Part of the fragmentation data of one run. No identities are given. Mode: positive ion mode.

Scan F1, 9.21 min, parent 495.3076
{"peaks": {"81.0695": 5,"90.9779": 14,"158.9676": 22,"184.8949": 10,"226.9550": 14,"242.2839": 6,"242.8535": 7,"419.2737": 7,"492.3809": 28,"493.3453": 15,"493.3880": 19,"493.6720": 7,"495.3076": 1000}}

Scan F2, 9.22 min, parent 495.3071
{"peaks": {"158.9659": 14,"184.8918": 6,"226.9537": 9,"492.3769": 13,"493.3661": 9,"493.6678": 11,"495.3070": 1000}}

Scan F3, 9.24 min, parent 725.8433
{"peaks": {"117.0928": 16,"186.1279": 19,"313.2036": 19,"351.2339": 15,"380.2532": 21,"389.2561": 35,"409.2719": 47,"438.2987": 40,"447.2976": 45,"467.3126": 44,"467.8171": 21,"496.3391": 34,"496.8454": 22,"505.3450": 29,"525.3600": 26,"525.8575": 14,"554.3801": 15,"563.3860": 28,"621.4251": 29,"679.4725": 34,"723.4029": 80,"725.8440": 1000}}

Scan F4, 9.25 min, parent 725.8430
{"peaks": {"117.0930": 31,"186.1257": 20,"313.2039": 21,"380.2525": 22,"389.2554": 28,"409.2739": 39,"438.2946": 47,"438.7967": 19,"447.3003": 35,"467.3146": 55,"496.3380": 34,"496.8409": 20,"505.3424": 31,"525.3563": 24,"554.3792": 17,"563.3849": 31,"621.4289": 33,"667.3410": 19,"679.4716": 27,"723.4031": 89,"723.5148": 18,"725.8431": 1000}}

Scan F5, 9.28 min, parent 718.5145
{"peaks": {"117.0928": 609,"186.1270": 327,"313.2028": 358,"380.2512": 556,"389.2585": 636,"409.2747": 791,"409.7743": 381,"438.2962": 1000,"438.7995": 344,"447.2990": 867,"467.3162": 917,"467.8158": 369,"496.3393": 836,"505.3429": 463,"525.3580": 536,"554.3852": 482,"563.3806": 491,"583.4032": 510,"621.4244": 450,"679.4722": 475,"714.9890": 591,"715.5331": 338}}

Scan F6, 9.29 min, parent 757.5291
{"peaks": {"99.0825": 8,"117.0937": 28,"157.1059": 8,"175.1351": 12,"184.0803": 9,"186.1266": 10,"226.9567": 9,"233.1804": 8,"313.2010": 7,"389.2528": 12,"447.2992": 21,"505.3463": 16,"563.3881": 20,"621.4255": 8,"679.4659": 11,"725.8425": 8,"729.0108": 7,"737.5023": 7,"754.0048": 19,"754.5137": 56,"755.5195": 35,"757.5301": 1000}}

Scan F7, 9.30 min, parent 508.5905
{"peaks": {"184.8901": 19,"223.1337": 235,"224.1429": 25,"256.2970": 21,"505.3567": 22,"505.3973": 18,"506.3606": 17,"508.5880": 1000}}

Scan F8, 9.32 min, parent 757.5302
{"peaks": {"117.0930": 13,"157.1048": 7,"175.1353": 14,"186.1267": 14,"233.1791": 8,"313.2032": 6,"331.2122": 8,"389.2550": 15,"447.2985": 17,"505.3396": 12,"506.3427": 6,"563.3837": 14,"621.4266": 13,"679.4703": 10,"737.5074": 8,"754.5175": 6,"755.5038": 5,"755.5691": 9,"757.5305": 1000}}

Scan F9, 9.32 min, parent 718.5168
{"peaks": {"117.0931": 563,"157.1063": 354,"175.1333": 321,"233.1795": 333,"380.2496": 435,"389.2587": 526,"409.2741": 672,"409.7746": 390,"438.2971": 772,"438.7993": 405,"447.2988": 753,"467.3169": 1000,"467.8171": 430,"496.3370": 797,"505.3412": 505,"525.3607": 551,"554.3800": 439,"563.3878": 386,"583.4012": 390,"679.4724": 405,"714.9916": 368,"715.4951": 371}}

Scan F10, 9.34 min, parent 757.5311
{"peaks": {"117.0937": 12,"157.1066": 6,"175.1373": 11,"186.1267": 8,"233.1785": 8,"331.2139": 6,"389.2570": 14,"447.2982": 15,"505.3409": 17,"563.3845": 12,"621.4280": 11,"679.4683": 10,"737.5135": 10,"757.5306": 1000}}

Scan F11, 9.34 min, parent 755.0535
{"peaks": {"117.0929": 656,"157.1044": 369,"157.1237": 258,"175.1367": 658,"186.1279": 426,"215.1480": 310,"233.1775": 340,"255.1591": 217,"313.2013": 215,"331.2123": 275,"389.2562": 1000,"447.2986": 897,"505.3394": 946,"563.3829": 770,"621.4250": 703,"622.4291": 259,"679.4690": 646,"680.4692": 227,"737.5109": 415,"751.5338": 425,"752.5312": 365,"753.5061": 362}}

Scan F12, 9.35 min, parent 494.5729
{"peaks": {"90.9792": 35,"158.9669": 48,"184.8915": 17,"226.9523": 25,"242.2880": 23,"270.3214": 16,"307.1129": 12,"491.3780": 82,"492.3833": 32,"494.5732": 1000}}

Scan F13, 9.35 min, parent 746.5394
{"peaks": {"117.0925": 194,"157.1063": 94,"175.1372": 219,"186.1276": 111,"233.1796": 111,"313.2031": 81,"331.2159": 99,"389.2591": 121,"447.2997": 316,"505.3455": 261,"563.3849": 195,"621.4291": 155,"679.4676": 154,"725.5087": 831,"725.8448": 1000,"726.1779": 557,"726.5170": 267,"737.5084": 119,"743.5231": 70,"743.5885": 83,"744.5244": 93,"744.8553": 128}}

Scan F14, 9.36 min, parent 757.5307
{"peaks": {"117.0932": 13,"157.1049": 7,"175.1358": 9,"186.1265": 8,"233.1784": 5,"331.2138": 7,"389.2557": 14,"447.2997": 20,"505.3418": 17,"563.3835": 14,"621.4273": 12,"622.4347": 5,"679.4707": 12,"737.5118": 8,"757.5310": 1000}}

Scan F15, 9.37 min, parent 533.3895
{"peaks": {"90.9799": 14,"158.9651": 19,"226.9542": 9,"249.1160": 11,"512.6878": 8,"513.0256": 8,"530.4136": 11,"531.3947": 189,"533.3897": 1000}}

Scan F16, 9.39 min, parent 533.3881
{"peaks": {"90.9773": 13,"158.9680": 17,"184.8914": 14,"512.6808": 13,"531.3955": 248,"533.3882": 1000}}

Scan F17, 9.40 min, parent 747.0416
{"peaks": {"117.0933": 204,"157.1034": 70,"175.1363": 162,"186.1262": 80,"233.1775": 116,"331.2148": 120,"389.2570": 303,"447.2991": 292,"505.3389": 229,"506.3459": 82,"563.3840": 308,"621.4276": 226,"679.4722": 164,"680.4737": 85,"725.5081": 820,"725.8427": 1000,"726.1785": 635,"726.5113": 214,"737.5110": 125,"744.8592": 119,"745.1888": 142,"745.5284": 148}}

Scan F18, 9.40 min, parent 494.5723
{"peaks": {"90.9766": 23,"149.0984": 17,"158.9677": 53,"184.8926": 26,"226.9548": 16,"242.2881": 17,"252.8795": 16,"270.3151": 16,"451.3610": 13,"491.3787": 112,"492.3752": 45,"492.4566": 11,"494.5741": 1000}}

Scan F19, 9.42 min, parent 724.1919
{"peaks": {"117.0915": 284,"313.2045": 292,"380.2506": 385,"389.2575": 528,"409.2740": 434,"438.2940": 586,"438.7945": 332,"447.2983": 500,"467.3170": 617,"467.8170": 384,"496.3376": 437,"496.8397": 344,"505.3417": 513,"525.3584": 486,"554.8833": 292,"563.3875": 424,"621.4299": 297,"679.4639": 363,"720.4950": 642,"720.9954": 896,"721.4986": 1000,"722.4904": 476}}

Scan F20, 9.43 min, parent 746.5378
{"peaks": {"115.0776": 48,"117.0941": 63,"157.1226": 46,"175.1349": 68,"389.2558": 104,"447.3007": 123,"505.3405": 127,"563.3851": 93,"621.4271": 71,"679.4730": 59,"725.5074": 774,"725.8430": 1000,"726.1771": 518,"726.5127": 285,"726.8465": 99,"737.5148": 53,"743.0092": 148,"743.5071": 118,"744.0091": 59,"744.1857": 44,"744.5148": 60,"744.8577": 124}}

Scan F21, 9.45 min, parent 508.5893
{"peaks": {"124.1140": 37,"129.9900": 15,"149.0996": 46,"184.8914": 18,"206.1565": 33,"207.1426": 38,"224.1682": 20,"268.3110": 16,"270.3251": 34,"492.4547": 29,"505.3278": 14,"506.3596": 18,"508.5883": 1000}}

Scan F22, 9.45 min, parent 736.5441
{"peaks": {"87.0444": 18,"115.0778": 14,"117.0908": 23,"133.0924": 14,"158.9658": 16,"226.9547": 89,"282.2828": 21,"300.2980": 18,"438.2902": 17,"525.8716": 15,"554.3741": 16,"554.5186": 56,"555.5263": 27,"572.5320": 19,"583.4149": 14,"679.4661": 23,"694.4749": 14,"733.4995": 73,"734.4882": 41,"734.8340": 23,"734.9871": 26,"736.5417": 1000}}

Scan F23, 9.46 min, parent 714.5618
{"peaks": {"117.0930": 271,"157.1065": 146,"175.1349": 245,"262.2577": 1000,"263.2593": 242,"280.2714": 174,"313.2019": 147,"380.2527": 226,"389.2563": 249,"409.2740": 286,"438.2919": 316,"447.2993": 297,"467.3181": 372,"467.8162": 160,"496.3369": 329,"505.3434": 168,"516.4844": 194,"525.3578": 245,"534.4937": 196,"554.3813": 184,"583.4039": 160,"679.4750": 225}}

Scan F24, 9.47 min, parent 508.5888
{"peaks": {"99.0474": 17,"124.1125": 26,"149.0972": 14,"184.8906": 23,"206.1552": 71,"207.1433": 44,"224.1686": 22,"268.3003": 23,"492.4468": 37,"505.3465": 15,"508.5880": 1000}}

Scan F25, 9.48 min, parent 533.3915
{"peaks": {"90.9758": 79,"129.9883": 46,"158.9677": 184,"184.8917": 64,"226.9557": 62,"319.1501": 104,"375.2149": 317,"376.2179": 80,"431.2820": 219,"432.2898": 41,"487.3423": 129,"531.3954": 1000,"533.3888": 475}}

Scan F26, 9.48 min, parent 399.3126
{"peaks": {"90.9781": 53,"396.4615": 202,"397.4637": 150,"399.3128": 1000}}

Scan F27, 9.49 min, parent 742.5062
{"peaks": {"87.0436": 23,"117.0934": 21,"175.1395": 16,"226.9551": 20,"265.9648": 23,"389.2532": 16,"447.2965": 18,"505.3383": 16,"679.4620": 16,"719.4945": 31,"720.0137": 16,"725.5045": 152,"725.7373": 15,"725.8412": 115,"726.1813": 35,"738.5204": 17,"739.5301": 43,"739.5772": 70,"740.5139": 37,"740.5724": 48,"740.8317": 15,"742.5054": 1000}}

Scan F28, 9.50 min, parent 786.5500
{"peaks": {"115.0767": 6,"117.0929": 19,"157.1091": 11,"175.1370": 21,"186.1264": 12,"233.1766": 6,"389.2558": 13,"447.2998": 17,"505.3403": 12,"563.3848": 17,"621.4239": 14,"679.4684": 13,"737.5115": 13,"757.5256": 6,"783.5330": 10,"783.6094": 10,"784.0438": 7,"784.2067": 6,"784.5411": 8,"784.8936": 5,"785.0372": 7,"786.5516": 1000}}

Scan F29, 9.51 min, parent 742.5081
{"peaks": {"158.9661": 28,"200.9561": 27,"226.9584": 31,"265.9630": 16,"447.2990": 20,"705.4441": 15,"719.5000": 28,"720.0068": 16,"720.5135": 14,"725.5085": 196,"725.8390": 101,"726.1726": 28,"737.5140": 16,"738.5211": 20,"739.5483": 69,"739.8433": 16,"740.0154": 15,"740.2668": 17,"740.5162": 46,"740.5624": 41,"740.8656": 16,"742.5057": 1000}}

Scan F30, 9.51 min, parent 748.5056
{"peaks": {"725.5060": 1000,"725.8425": 977,"726.1761": 681,"726.5112": 343,"726.8432": 116,"727.1766": 41,"744.8538": 224,"745.1907": 174,"745.5251": 191,"745.8601": 95,"746.5214": 50}}

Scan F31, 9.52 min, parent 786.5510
{"peaks": {"117.0934": 13,"157.1057": 6,"175.1351": 8,"186.1282": 8,"313.2036": 5,"331.2125": 6,"389.2556": 12,"447.2981": 14,"505.3417": 18,"563.3848": 16,"564.3893": 7,"621.4260": 12,"622.4278": 5,"679.4675": 13,"737.5129": 8,"783.5959": 6,"786.5526": 1000}}

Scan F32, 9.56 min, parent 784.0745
{"peaks": {"117.0925": 645,"157.1071": 274,"157.1228": 229,"175.1366": 528,"186.1276": 414,"233.1781": 339,"331.2142": 285,"389.2560": 753,"447.2984": 1000,"448.3024": 300,"505.3416": 848,"506.3391": 238,"563.3829": 790,"564.3866": 235,"621.4253": 714,"622.4313": 215,"679.4700": 687,"680.4751": 206,"725.5098": 259,"725.8463": 380,"726.1768": 264,"737.5101": 411}}

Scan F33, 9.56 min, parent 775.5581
{"peaks": {"117.0931": 540,"157.1060": 305,"157.1258": 344,"175.1362": 614,"186.1259": 345,"233.1785": 438,"331.2160": 289,"371.2438": 270,"389.2575": 745,"447.2985": 1000,"448.3040": 366,"505.3423": 913,"563.3866": 802,"621.4296": 564,"622.4293": 270,"679.4664": 589,"680.4715": 280,"725.8489": 300,"737.5140": 468,"772.5256": 263,"773.0304": 329,"773.5319": 389}}

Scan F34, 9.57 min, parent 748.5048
{"peaks": {"226.9552": 54,"725.4131": 46,"725.5089": 922,"725.8428": 1000,"726.1774": 782,"726.5156": 342,"726.8467": 134,"727.1843": 51,"744.8563": 369,"745.1893": 461,"745.5233": 409,"745.8578": 98,"746.1948": 91}}

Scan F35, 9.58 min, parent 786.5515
{"peaks": {"117.0930": 9,"157.1075": 6,"175.1360": 9,"186.1272": 8,"331.2144": 6,"389.2572": 14,"447.2990": 15,"505.3425": 16,"563.3853": 15,"621.4258": 13,"679.4700": 11,"737.5134": 9,"786.5520": 1000}}

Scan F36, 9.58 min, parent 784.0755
{"peaks": {"117.0933": 580,"157.1060": 391,"157.1243": 317,"175.1350": 427,"186.1272": 492,"233.1780": 243,"331.2160": 297,"389.2556": 791,"447.2980": 899,"448.3031": 240,"505.3417": 836,"506.3422": 232,"563.3822": 1000,"564.3885": 265,"621.4270": 711,"622.4309": 307,"679.4700": 537,"680.4770": 217,"725.5082": 305,"725.8419": 421,"726.1738": 221,"737.5129": 471}}

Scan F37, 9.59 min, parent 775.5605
{"peaks": {"115.0779": 229,"117.0930": 548,"157.1045": 282,"157.1264": 301,"175.1355": 758,"215.1498": 212,"233.1772": 446,"331.2139": 347,"389.2571": 869,"447.2996": 1000,"448.3043": 234,"505.3411": 858,"563.3857": 713,"621.4274": 695,"679.4675": 624,"680.4713": 219,"725.5090": 222,"737.5118": 419,"772.0294": 251,"772.5240": 357,"773.0366": 344,"773.5406": 217}}

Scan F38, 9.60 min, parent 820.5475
{"peaks": {"786.5529": 1000,"787.0538": 814,"787.5549": 499,"788.0580": 170,"788.5564": 42}}

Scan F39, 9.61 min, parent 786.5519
{"peaks": {"117.0927": 9,"157.1066": 6,"175.1360": 7,"186.1273": 10,"389.2580": 10,"447.2988": 15,"505.3406": 15,"563.3866": 16,"564.3889": 5,"621.4275": 11,"679.4705": 13,"737.5127": 7,"786.5515": 1000}}

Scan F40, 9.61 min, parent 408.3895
{"peaks": {"81.0723": 51,"94.0671": 54,"95.0738": 163,"105.0725": 68,"122.0967": 43,"123.1192": 57,"133.1041": 100,"150.1302": 1000,"151.1331": 189,"184.8965": 40,"390.3774": 215,"391.3842": 106}}

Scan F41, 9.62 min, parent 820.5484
{"peaks": {"786.5519": 1000,"787.0542": 823,"787.5557": 428,"788.0553": 165,"788.5587": 55,"817.0754": 41}}

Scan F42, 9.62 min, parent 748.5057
{"peaks": {"725.5092": 882,"725.8438": 1000,"726.1763": 642,"726.5101": 343,"726.8467": 147,"727.1788": 44,"744.8569": 348,"745.1907": 681,"745.5252": 604,"745.8566": 235,"746.1921": 91,"746.5380": 62}}

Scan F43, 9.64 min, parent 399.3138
{"peaks": {"129.9908": 87,"184.8935": 65,"396.4622": 163,"397.3023": 54,"397.4561": 58,"399.3132": 1000}}

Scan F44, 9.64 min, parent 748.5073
{"peaks": {"226.9564": 47,"725.5086": 949,"725.7735": 58,"725.8418": 1000,"726.1783": 699,"726.5101": 369,"726.8461": 121,"727.1815": 51,"744.8563": 532,"745.1880": 809,"745.5226": 574,"745.8591": 239,"746.1957": 132,"746.5231": 74}}

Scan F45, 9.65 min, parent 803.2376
{"peaks": {"158.9696": 27,"226.9554": 114,"389.2579": 32,"409.2752": 28,"409.7753": 22,"438.2993": 35,"467.3166": 29,"496.3383": 41,"525.3561": 24,"554.3808": 28,"612.4287": 26,"621.4276": 21,"725.5107": 21,"737.5117": 41,"738.5626": 31,"745.1813": 21,"771.5291": 58,"772.0276": 42,"799.5326": 26,"800.5486": 31,"801.5380": 44,"803.2339": 1000}}

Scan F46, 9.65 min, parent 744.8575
{"peaks": {"226.9544": 88,"265.9675": 70,"496.3387": 41,"725.5088": 1000,"725.7462": 68,"725.8436": 999,"725.9876": 46,"726.1779": 592,"726.5102": 365,"726.8472": 99,"727.1885": 47,"741.4705": 48,"741.5185": 49,"741.5912": 133,"742.5042": 106,"742.5964": 51,"743.0096": 57,"744.8567": 803}}

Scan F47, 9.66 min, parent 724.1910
{"peaks": {"117.0938": 423,"175.1356": 347,"313.2035": 346,"380.2534": 503,"389.2567": 732,"409.2748": 643,"438.2945": 1000,"438.7932": 330,"447.3006": 635,"467.3181": 724,"467.8192": 513,"496.3384": 736,"496.8408": 388,"505.3414": 552,"525.3574": 743,"563.3881": 375,"583.4026": 392,"621.4232": 650,"679.4711": 540,"720.5490": 399,"721.4989": 522,"721.5434": 417}}

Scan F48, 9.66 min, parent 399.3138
{"peaks": {"129.9870": 67,"396.4639": 168,"397.3051": 64,"397.4668": 121,"399.3133": 1000}}

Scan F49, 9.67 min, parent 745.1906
{"peaks": {"200.9560": 36,"226.9568": 46,"265.9667": 54,"380.2536": 43,"438.2939": 38,"554.8779": 47,"725.5084": 785,"725.7549": 43,"725.8420": 861,"726.1786": 493,"726.5111": 226,"726.8474": 75,"742.5165": 45,"742.6064": 44,"743.5089": 53,"743.5602": 40,"745.1880": 1000}}

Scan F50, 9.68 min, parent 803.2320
{"peaks": {"226.9552": 145,"265.9679": 28,"389.2589": 27,"409.2748": 43,"438.2993": 46,"447.2979": 36,"467.3155": 49,"496.3380": 28,"496.8381": 25,"525.3607": 25,"554.8779": 25,"621.4344": 27,"679.4759": 37,"737.5089": 50,"771.5311": 70,"772.0281": 76,"772.5410": 32,"795.5538": 32,"799.5271": 28,"800.5404": 26,"801.5521": 62,"803.2317": 1000}}

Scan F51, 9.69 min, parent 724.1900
{"peaks": {"117.0931": 431,"175.1357": 375,"380.2550": 424,"389.2569": 545,"409.2729": 770,"438.2948": 1000,"447.2955": 607,"467.3170": 664,"467.8206": 471,"496.3379": 708,"496.8366": 590,"505.3408": 628,"525.3578": 657,"525.8625": 421,"554.3796": 465,"563.3811": 465,"564.3914": 330,"621.4245": 528,"679.4695": 673,"720.4993": 357,"721.5046": 429,"722.4835": 378}}

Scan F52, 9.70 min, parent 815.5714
{"peaks": {"117.0914": 13,"157.1074": 9,"157.1237": 9,"175.1350": 18,"186.1274": 10,"226.9552": 19,"244.1730": 7,"389.2562": 14,"447.3015": 20,"448.3062": 6,"505.3409": 8,"506.3456": 7,"563.3849": 20,"621.4265": 15,"679.4668": 9,"737.5103": 13,"786.5461": 18,"787.0535": 13,"795.5542": 11,"813.5035": 8,"813.5599": 9,"815.5720": 1000}}

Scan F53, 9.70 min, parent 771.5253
{"peaks": {"158.9669": 49,"226.9545": 278,"294.9448": 25,"362.9361": 59,"429.2912": 20,"430.9196": 30,"725.5114": 142,"725.8436": 100,"726.1767": 71,"726.5109": 39,"736.0140": 19,"737.5103": 22,"745.1927": 87,"745.5264": 64,"745.8619": 51,"746.1874": 19,"768.8567": 43,"769.1958": 63,"769.5322": 59,"769.5862": 35,"769.8680": 27,"771.5280": 1000}}

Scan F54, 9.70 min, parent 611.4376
{"peaks": {"133.0882": 36,"135.0045": 43,"184.8930": 39,"200.9559": 170,"226.9598": 56,"282.2785": 59,"283.2682": 152,"299.3106": 48,"310.3151": 121,"311.3171": 38,"327.3421": 64,"607.9188": 42,"608.1761": 127,"608.4265": 165,"608.5608": 38,"608.6664": 64,"608.7611": 152,"609.0942": 120,"609.4353": 139,"609.7696": 53,"611.4308": 1000}}

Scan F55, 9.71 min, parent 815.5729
{"peaks": {"117.0935": 13,"157.1086": 6,"158.9653": 6,"175.1344": 9,"186.1273": 8,"226.9528": 9,"233.1805": 9,"313.2055": 8,"389.2548": 9,"447.3009": 21,"505.3388": 21,"563.3851": 18,"621.4274": 14,"622.4338": 5,"679.4707": 14,"737.5084": 9,"786.5544": 8,"795.5489": 7,"815.5737": 1000}}

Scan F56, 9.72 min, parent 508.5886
{"peaks": {"142.9425": 31,"158.9680": 14,"270.3239": 15,"346.7943": 11,"505.3918": 217,"506.3966": 134,"508.5887": 1000}}

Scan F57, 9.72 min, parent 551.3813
{"peaks": {"142.9401": 101,"184.8939": 26,"265.1454": 53,"447.3037": 25,"548.4157": 26,"549.4243": 69,"549.8671": 31,"551.3802": 1000}}

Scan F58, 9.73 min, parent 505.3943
{"peaks": {"129.9904": 37,"184.8929": 238,"219.1852": 42,"252.8781": 160,"502.3932": 42,"503.3549": 44,"503.4665": 50,"505.3945": 1000}}

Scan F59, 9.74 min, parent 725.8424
{"peaks": {"117.0933": 14,"313.2054": 12,"351.2339": 15,"380.2493": 18,"389.2570": 22,"409.2782": 23,"409.7761": 13,"438.2994": 27,"438.7986": 13,"447.2980": 23,"467.3130": 22,"467.8170": 15,"496.3371": 18,"496.8430": 18,"505.3383": 12,"525.3581": 19,"554.3824": 12,"563.3818": 14,"621.4313": 16,"679.4634": 16,"690.4794": 12,"725.8433": 1000}}

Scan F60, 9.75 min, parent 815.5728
{"peaks": {"117.0926": 11,"157.1059": 6,"175.1358": 11,"186.1271": 12,"233.1782": 7,"313.2022": 5,"389.2576": 8,"447.2995": 19,"505.3411": 16,"563.3827": 13,"621.4257": 14,"622.4268": 5,"679.4670": 13,"737.5096": 11,"795.5569": 7,"815.5725": 1000}}

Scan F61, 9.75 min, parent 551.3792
{"peaks": {"142.9419": 91,"226.9574": 9,"331.2131": 14,"337.1135": 12,"371.2480": 12,"389.2546": 13,"447.3022": 22,"505.3447": 17,"506.3398": 12,"549.4051": 12,"549.4512": 9,"549.5157": 10,"551.3797": 1000}}

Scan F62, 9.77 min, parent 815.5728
{"peaks": {"117.0930": 8,"157.1087": 5,"175.1353": 9,"186.1265": 10,"389.2560": 12,"447.2995": 16,"505.3430": 14,"563.3853": 15,"621.4257": 13,"679.4694": 12,"737.5109": 9,"795.5538": 7,"815.5734": 1000}}

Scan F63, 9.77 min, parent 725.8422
{"peaks": {"117.0936": 15,"157.1063": 14,"175.1368": 11,"226.9584": 11,"380.2523": 23,"389.2514": 15,"409.2727": 23,"438.2949": 28,"438.7977": 13,"447.2993": 22,"467.3175": 34,"496.3336": 23,"505.3434": 11,"525.3615": 18,"525.8599": 12,"554.3783": 16,"563.3812": 13,"583.4028": 11,"621.4233": 20,"679.4689": 15,"722.4977": 11,"725.8427": 1000}}

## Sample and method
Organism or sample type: Homo sapiens
Instrument: impact
Extract: methanol-water (1:1)
Material: feces
Method: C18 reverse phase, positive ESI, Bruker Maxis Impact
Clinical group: healthy
Dataset: SEED Grants - - Fecal
Keywords: GNPS, SEED Grants, Metabolomics, Fecal
